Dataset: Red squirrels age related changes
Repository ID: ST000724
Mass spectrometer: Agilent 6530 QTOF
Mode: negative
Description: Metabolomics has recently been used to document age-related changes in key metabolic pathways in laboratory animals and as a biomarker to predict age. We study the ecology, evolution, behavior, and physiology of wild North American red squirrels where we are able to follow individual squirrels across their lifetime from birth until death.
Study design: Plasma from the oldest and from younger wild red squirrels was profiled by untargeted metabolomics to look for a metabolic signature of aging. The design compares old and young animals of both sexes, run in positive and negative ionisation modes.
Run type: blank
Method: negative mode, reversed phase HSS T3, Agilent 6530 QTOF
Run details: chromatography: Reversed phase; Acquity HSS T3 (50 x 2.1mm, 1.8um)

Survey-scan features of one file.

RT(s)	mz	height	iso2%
1363	677.455	9.4e3	-
1364	327.234	4.6e5	3
1364	826.597	2.5e4	-
1364	653.456	2.0e4	20
1364	395.221	1.9e4	-
1364	363.209	4.9e4	31
1364	629.456	2.7e4	20
1364	511.400	2.2e4	28
1364	403.158	1.2e4	-
1364	422.133	1.1e4	-
1364	690.398	1.0e4	20
1365	303.234	1.1e6	2
1365	339.210	1.2e5	32
1365	371.222	4.6e4	4
1365	605.455	3.8e4	25
1365	419.317	2.6e4	-
1365	439.348	2.5e4	-
1365	635.510	2.3e4	20
1365	802.597	1.7e4	16
1365	361.192	1.4e4	-
1365	666.397	1.2e4	16
1365	485.380	1.1e4	-
1365	279.234	2.6e6	2
1365	311.169	1.9e5	6
1365	315.210	1.8e5	33
1365	611.507	5.1e4	18
1365	465.358	4.4e4	-
1365	377.273	4.2e4	17
1365	325.236	3.9e4	-
1365	443.317	3.7e4	-
1365	559.470	3.1e4	-
1365	116.928	2.7e4	-
1365	535.400	1.9e4	-
1365	440.077	1.4e4	96
1366	347.221	8.2e4	4
1366	398.133	7.4e4	37
1366	581.456	5.7e4	10
1366	379.159	4.5e4	9
1366	100.934	4.2e4	-
1366	367.245	4.0e4	41
1366	625.524	3.2e4	16
1366	463.343	2.9e4	-
1366	642.397	2.9e4	-
1366	337.192	2.3e4	-
1366	643.408	1.7e4	-
1366	515.374	1.6e4	-
1366	686.423	1.6e4	22
1366	649.446	1.4e4	-
1366	452.186	1.2e4	10
1366	415.209	1.0e4	-
1366	483.366	9.3e3	-
1366	130.944	5.7e4	5
1368	267.233	2.3e4	-
1369	509.385	1.3e4	-
1370	329.249	7.7e4	4
1370	464.318	3.1e4	-
1370	421.333	2.2e4	8
1370	299.259	1.2e4	-
1372	537.418	2.0e5	-
1372	559.399	2.8e4	-
1372	587.504	2.1e4	-
1373	255.233	1.4e6	2
1373	445.334	3.2e5	-
1373	539.432	2.1e5	8
1373	305.249	1.9e5	2
1373	311.169	1.4e5	-
1373	301.238	7.7e4	-
1373	374.133	6.4e4	36
1373	381.260	6.0e4	37
1373	517.390	5.9e4	-
1373	391.288	4.7e4	9
1373	601.521	4.6e4	-
1373	323.220	4.6e4	-
1373	291.210	3.7e4	35
1373	355.158	3.3e4	9
1373	533.453	2.9e4	-
1373	116.928	2.4e4	-
1373	589.450	2.4e4	-
1373	341.227	2.3e4	33
1373	313.187	2.2e4	26
1373	433.333	2.2e4	-
1373	594.395	2.0e4	-
1373	561.414	1.9e4	-
1373	428.187	1.4e4	13
1373	459.346	1.3e4	-
1373	325.187	1.2e4	-
1373	609.473	1.1e4	85
1373	416.077	9.0e3	98
1373	329.249	6.5e4	-
1373	511.402	3.4e4	-
1373	565.447	2.9e4	-
1373	489.357	2.2e4	-
1373	481.316	1.9e4	58
1373	365.225	1.7e4	-
1373	638.423	1.6e4	-
1373	515.367	1.2e4	-
1374	467.374	2.1e5	-
1374	503.348	9.5e3	47
1377	591.464	1.3e5	-
1377	573.453	5.6e4	-
1377	465.358	2.7e4	-
1377	423.348	2.7e4	11
1377	435.348	1.9e4	14
1377	522.286	1.6e4	-
1377	411.348	1.3e4	-
1378	281.249	3.0e6	2
1378	317.226	2.0e5	32
1378	447.349	1.2e5	-
1378	349.236	8.5e4	2
1378	327.257	8.3e4	5
1378	400.148	7.5e4	41
1378	563.503	6.8e4	-
1378	585.487	6.7e4	-
1378	627.539	5.8e4	14
1378	381.174	4.6e4	10
1378	885.551	3.6e4	19
1378	646.427	3.1e4	-
1378	690.453	2.8e4	19
1378	519.405	2.8e4	-
1378	861.550	2.7e4	21
1378	339.207	2.6e4	35
1378	491.373	2.5e4	-
1378	116.928	2.3e4	-
1378	647.439	1.9e4	-
1378	454.203	1.7e4	13
1378	653.473	1.7e4	-
1378	521.420	1.5e4	-
1378	325.184	1.4e4	-
1378	469.349	1.2e4	-
1378	471.346	1.2e4	-
1378	442.094	1.1e4	100
1378	438.140	1.0e4	65
1378	417.224	9.4e3	-
1378	449.363	3.0e4	7
1378	567.463	2.1e4	-
1378	393.282	9.8e3	-
1379	473.363	3.0e4	-
1380	331.265	3.8e4	5
1380	493.390	3.0e4	-
1383	269.249	1.5e4	-
1384	425.364	4.1e4	7
1384	593.481	3.3e5	-
1384	615.461	3.7e4	-
1384	307.264	2.4e4	-
1384	693.404	1.4e4	38
1389	545.422	9.0e3	-
1390	495.406	4.2e4	8
1392	595.496	3.3e5	8
1392	617.476	3.0e4	10
1392	577.483	1.7e4	-
1392	690.417	1.6e4	-
1392	451.379	1.2e4	6
1392	501.395	3.0e4	-
1392	521.421	2.0e4	-
1392	475.379	1.2e4	-
1393	573.453	3.6e4	-
1393	694.485	2.5e4	-
1393	456.219	1.5e4	12
1394	283.265	4.1e5	2
1394	402.164	4.6e4	41
1394	351.252	3.8e4	3
1394	319.241	2.7e4	34
1394	329.270	1.6e4	-
1394	341.223	1.4e4	37
1394	657.503	9.6e3	-
1394	446.189	9.0e3	35
1394	383.190	3.7e4	10
1394	650.459	2.3e4	20
1394	589.517	2.2e4	-
1394	411.384	9.0e3	-
1396	818.556	3.1e4	12
1398	283.109	1.6e4	-
1399	309.280	3.4e4	-
1399	866.555	1.0e4	-
1399	355.286	1.3e4	-
1400	842.555	1.4e4	-
1403	421.227	9.5e4	7
1403	595.495	7.2e4	-
1403	575.469	4.9e4	-
1403	573.453	3.9e4	-
1403	503.411	2.7e4	9
1403	549.452	2.6e4	23
1403	577.482	2.0e4	-
1403	144.923	1.4e4	-
1403	593.475	1.3e4	-
1403	579.498	1.3e4	19
1403	521.421	1.3e4	-
1403	477.395	1.1e4	-
1403	717.519	1.0e4	14
1415	846.588	2.0e4	15
1419	719.537	1.5e5	10
1419	709.507	2.6e4	40
1419	787.523	2.2e4	12
1420	311.295	1.0e4	-
1425	735.522	2.8e4	44
1425	813.538	2.5e4	13
1426	745.552	1.8e5	10
1427	906.617	3.3e4	15
1427	896.587	1.4e4	47
1429	557.457	2.9e4	10
1431	619.290	9.4e3	-
1432	733.551	7.7e4	11
1432	723.522	1.4e4	43
1432	801.537	1.4e4	-
1434	446.376	1.3e4	6
1435	798.529	1.1e4	17
1437	774.530	3.8e4	14
1437	744.564	3.4e4	13
1438	734.536	3.0e4	45
1440	325.184	2.9e4	-
1442	217.952	1.5e4	6
1443	800.546	3.4e4	14
1444	815.552	2.4e4	-
1444	737.537	3.0e4	41
1444	580.495	1.5e4	11
1445	659.513	2.0e4	12
1445	747.568	3.7e5	11
1447	824.546	4.7e4	-
1450	850.562	4.2e4	14
1450	750.533	1.6e4	13
1451	788.545	1.6e4	-
1452	826.561	1.1e5	14
1452	894.548	1.5e4	16
1452	816.533	1.4e4	46
1453	738.511	9.0e3	-
1454	773.582	6.2e4	13
1454	841.567	1.1e4	15
1454	763.551	9.3e3	45
1457	776.546	6.4e4	13
1457	217.952	1.5e4	-
1457	844.533	1.1e4	16
1457	766.519	9.9e3	38
1458	749.582	2.5e4	13
1460	918.549	1.7e4	18
1460	850.563	1.7e5	15
1460	840.533	1.6e4	46
1461	762.511	6.4e4	14
1462	761.582	9.8e3	-
1463	894.549	1.3e4	18
1463	720.498	1.3e4	14
1464	816.533	2.1e4	45
1464	826.563	3.1e5	14
1466	738.510	2.3e5	11
1467	802.563	4.7e5	12
1468	714.510	2.0e5	10
1469	582.512	1.1e5	8
1469	746.514	2.6e4	15
1469	792.533	2.6e4	42
1469	788.524	2.5e4	17
1469	572.482	1.1e4	42
1470	870.548	1.3e4	18
1472	852.578	9.4e4	15
1472	842.548	9.1e3	47
1472	920.564	9.1e3	20
1473	217.952	1.2e4	-
1474	764.525	3.4e4	16
1477	896.564	1.4e4	-
1480	746.515	3.5e5	13
1480	828.578	2.5e5	14
1480	608.526	2.6e4	9
1480	687.544	1.2e4	11
1481	740.525	1.9e5	14
1481	775.597	6.4e4	14
1481	818.550	2.0e4	47
1481	734.513	1.3e4	32
1481	764.526	2.3e5	16
1481	112.986	6.9e4	1
1481	852.577	5.6e4	-
1481	810.567	4.4e4	17
1481	887.566	4.2e4	19
1481	885.551	2.2e4	-
1481	861.551	1.8e4	23
1481	728.529	1.0e4	20
1482	833.520	2.0e4	19
1482	542.289	1.3e4	11
1482	485.274	1.1e4	-
1482	722.742	1.3e5	-
1482	325.185	4.2e4	8
1482	870.449	1.0e4	50
1483	722.515	1.8e6	12
1483	791.513	3.0e4	-
1483	584.526	2.5e4	11
1483	144.923	2.2e4	-
1483	792.527	9.9e3	-
1483	100.934	4.6e4	-
1483	518.290	1.7e4	10
1483	752.526	1.2e4	-
1483	574.497	1.1e4	37
1483	840.574	9.9e3	-
1484	130.944	5.6e4	6
1484	514.277	4.7e4	12
1484	749.530	9.6e3	-
1484	772.530	4.7e4	18
1484	778.560	3.1e4	18
1485	698.514	2.3e4	-
1486	786.566	2.1e4	-
1486	699.517	1.0e4	-
1487	816.576	2.4e4	-
1489	854.590	2.5e4	17
1490	812.581	3.5e4	14
1491	801.612	1.5e4	-
1492	748.530	3.0e5	12
1494	804.578	2.8e5	12
1494	794.548	2.2e4	47
1494	716.524	4.6e4	11
1495	724.529	4.1e4	12
1496	872.564	1.8e4	13
1499	838.597	2.6e4	16
1499	878.593	5.1e4	18
1500	790.543	1.9e4	25
1503	922.580	1.2e4	19
1505	854.594	1.8e5	15
1505	844.564	1.4e4	44
1505	736.529	1.2e4	-
1507	766.542	2.8e5	13
1509	830.594	2.8e5	14
1510	742.541	2.6e5	11
1510	820.564	2.1e4	44
1512	898.580	1.7e4	17
1512	610.542	1.4e4	12
1514	173.928	1.0e4	-
1515	880.608	2.2e4	20
1516	217.952	1.5e4	-
1523	774.545	1.2e4	-
1526	856.609	9.3e4	17
1526	924.595	1.6e4	19
1526	846.579	1.1e4	46
1530	750.546	5.2e4	13
1530	803.629	2.9e4	15
1535	726.545	1.3e4	16
1540	840.614	1.6e4	18
1542	897.632	9.6e3	-
1542	829.645	4.6e4	16
1543	173.928	9.7e3	-
1544	832.609	7.3e4	15
1545	900.595	1.4e4	20
1545	822.583	9.7e3	42
1550	855.661	6.6e4	16
1550	845.632	1.1e4	49
1550	923.647	1.6e4	18
1557	627.476	1.2e4	40
1559	817.644	1.3e4	-
1560	858.624	9.3e3	20
1564	843.659	1.1e4	-
1573	653.493	1.9e4	40
1575	843.660	1.8e4	27
1589	821.632	1.2e4	42
1589	831.661	5.4e4	15
1589	899.648	1.6e4	18
1594	654.559	9.3e3	43
1597	857.676	7.3e4	16
1597	925.663	1.7e4	-
1597	847.646	1.3e4	-
1606	629.492	1.2e4	42
1613	857.676	3.0e4	18
1613	925.663	9.6e3	-
1626	655.508	1.5e4	38
1631	845.676	1.9e4	18
1655	752.551	1.5e4	20
1655	656.576	1.3e4	40
1667	778.566	1.9e4	23
1667	682.592	1.4e4	46
1671	473.283	9.5e3	-
1678	859.692	2.3e4	-
1688	682.592	1.2e4	43
1689	778.567	1.2e4	-
1709	670.591	1.1e4	43
1709	766.566	1.0e4	21
1774	684.608	3.1e4	44
1774	694.636	1.2e4	14
1774	780.582	2.4e4	21
